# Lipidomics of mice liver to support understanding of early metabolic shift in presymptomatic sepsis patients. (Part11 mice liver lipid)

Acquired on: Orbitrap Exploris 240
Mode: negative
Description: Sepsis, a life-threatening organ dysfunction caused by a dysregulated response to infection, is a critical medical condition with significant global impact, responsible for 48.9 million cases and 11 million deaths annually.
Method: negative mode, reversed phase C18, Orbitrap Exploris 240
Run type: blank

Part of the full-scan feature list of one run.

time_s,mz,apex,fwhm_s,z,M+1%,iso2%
83,256.955,9.5e5,308,-,-,-
83,518.833,6.0e4,55,-,-,-
83,703.348,7.8e4,4,-,-,-
83,641.377,6.5e4,4,-,-,-
84,573.390,9.4e5,4,1,32,7
84,341.049,3.5e5,809,-,-,-
84,572.384,9.1e4,3,-,-,-
85,577.085,9.7e5,4,1,43,30
85,585.981,1.4e5,4,1,34,82
85,596.009,1.2e5,4,1,54,54
88,485.338,2.3e5,4,1,31,-
89,322.887,7.6e4,154,-,-,-
92,590.835,6.0e4,13,-,-,-
93,210.950,1.0e6,338,-,-,-
93,681.295,9.8e4,4,1,41,-
96,228.960,1.7e5,161,-,-,-
99,219.175,1.5e5,5,-,-,-
104,586.820,7.0e4,148,-,-,-
106,229.874,7.6e4,124,-,-,-
111,235.926,2.2e5,3,-,-,-
111,249.978,2.1e5,3,-,-,-
111,225.897,1.5e5,3,-,-,-
111,239.949,1.3e5,3,-,-,-
111,320.886,7.0e4,93,-,-,-
113,271.007,8.7e4,316,-,-,-
120,651.104,6.2e5,4,1,53,42
120,660.000,1.5e5,3,1,39,76
120,670.029,1.2e5,3,1,60,60
151,352.854,8.5e4,4,-,-,-
151,365.884,7.0e4,3,-,-,-
159,249.978,5.3e5,3,1,8,-
159,352.854,3.3e5,4,-,-,-
159,235.926,3.0e5,3,-,-,-
159,239.949,1.9e5,3,-,-,-
159,225.897,1.6e5,3,-,-,-
159,231.917,9.1e4,6,-,-,-
159,252.927,6.9e4,11,-,-,-
159,241.947,6.9e4,5,-,-,-
159,361.889,6.8e4,3,-,-,-
174,736.016,9.8e4,5,1,41,49
175,725.122,4.4e5,5,1,59,48
175,734.018,7.1e4,5,1,73,-
180,416.074,8.3e4,6,-,-,-
180,418.071,5.9e4,7,-,-,-
187,520.139,6.2e4,4,-,-,-
188,482.166,6.7e4,4,-,-,-
188,518.143,6.2e4,4,-,-,-
189,494.245,1.3e5,167,-,-,-
197,377.273,9.1e4,73,-,-,-
203,681.078,7.6e4,5,1,60,46
224,799.141,4.3e5,4,1,61,51
224,808.037,8.1e4,4,1,62,-
224,729.178,6.2e4,5,-,-,-
224,810.034,1.0e5,3,1,40,52
225,313.078,6.5e4,40,-,-,-
240,444.105,7.6e4,5,-,-,-
240,446.102,6.9e4,5,-,-,-
252,215.868,2.4e5,4,-,-,-
252,249.978,1.7e5,3,1,16,-
252,235.926,1.7e5,4,-,-,-
252,217.866,1.6e5,3,-,-,-
252,239.949,1.3e5,3,-,-,-
252,225.897,1.1e5,3,-,-,-
252,229.874,9.8e4,6,-,-,-
252,231.917,7.8e4,16,-,-,-
252,221.889,5.9e4,9,-,-,-
258,212.911,7.0e4,21,-,-,-
260,755.096,6.1e4,8,1,66,-
265,239.949,1.1e5,5,-,-,-
278,225.897,8.1e4,4,-,-,-
284,873.159,2.4e5,5,1,83,60
285,884.053,6.7e4,5,1,72,36
289,229.920,1.1e5,14,-,-,-
307,225.897,8.7e4,6,-,-,-
307,367.906,6.0e4,3,-,-,-
348,361.889,7.4e4,9,-,-,-
348,367.906,7.2e4,3,-,-,-
351,239.949,8.9e4,7,-,-,-
356,229.874,9.1e4,5,-,-,-
357,252.927,6.2e4,13,-,-,-
359,235.926,1.5e5,7,-,-,-
359,239.949,8.4e4,5,-,-,-
362,828.562,1.0e5,6,1,49,-
368,215.868,4.0e5,3,-,-,-
368,249.978,3.2e5,3,1,9,-
368,239.949,2.9e5,3,-,-,-
368,225.897,2.5e5,3,-,-,-
368,217.866,2.4e5,3,-,-,-
368,229.920,2.1e5,3,-,-,-
368,220.814,1.9e5,6,-,-,-
368,218.817,1.7e5,11,-,-,-
368,352.854,1.7e5,7,-,-,-
368,229.874,1.6e5,3,-,-,-
368,209.834,1.6e5,5,-,-,-
368,303.939,1.4e5,6,-,-,-
368,231.918,1.3e5,3,-,-,-
368,252.927,1.1e5,3,-,-,-
368,365.884,1.1e5,3,-,-,-
368,313.968,1.1e5,3,-,-,-
368,305.936,9.9e4,3,-,-,-
